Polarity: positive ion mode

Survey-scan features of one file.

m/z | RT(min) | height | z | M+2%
102.510 | 17.92 | 1.3e1 | - | -
136.459 | 17.92 | 1.2e1 | - | -
414.788 | 17.92 | 7.7e0 | - | -
117.935 | 17.93 | 1.9e1 | - | -
301.887 | 17.94 | 2.1e1 | - | -
160.969 | 17.94 | 1.5e1 | - | -
148.473 | 17.94 | 1.5e1 | - | -
494.813 | 17.94 | 4.2e1 | - | -
262.866 | 17.94 | 2.9e1 | - | -
138.997 | 17.94 | 2.1e1 | - | -
100.012 | 17.94 | 1.2e1 | - | -
126.968 | 17.95 | 2.2e1 | - | -
163.991 | 17.95 | 1.7e1 | - | -
137.959 | 17.95 | 5.1e0 | - | -
102.020 | 17.96 | 1.7e1 | - | -
109.023 | 17.96 | 1.6e1 | - | -
272.897 | 17.96 | 1.2e1 | - | -
268.892 | 17.96 | 9.1e0 | - | -
200.421 | 17.96 | 8.1e0 | - | -
145.991 | 17.96 | 7.1e0 | - | -
219.021 | 17.96 | 7.1e0 | - | -
525.725 | 17.97 | 1.7e1 | - | -
136.464 | 17.97 | 1.7e1 | - | -
110.521 | 17.98 | 3.2e1 | - | -
318.787 | 17.98 | 2.5e1 | - | -
103.957 | 17.98 | 1.4e1 | - | -
130.010 | 17.98 | 1.4e1 | - | -
213.894 | 17.99 | 1.8e1 | - | -
202.010 | 17.99 | 1.5e1 | - | -
595.667 | 17.99 | 7.1e0 | - | -
153.001 | 18.00 | 2.1e1 | - | -
301.894 | 18.00 | 1.9e1 | - | -
178.993 | 18.00 | 1.1e1 | - | -
151.950 | 18.00 | 1.0e1 | - | -
355.292 | 18.00 | 7.1e0 | - | -
263.869 | 18.01 | 4.2e1 | - | -
480.723 | 18.01 | 3.3e1 | - | -
156.002 | 18.01 | 2.6e1 | - | -
138.969 | 18.01 | 1.1e1 | - | -
282.923 | 18.01 | 8.1e0 | - | -
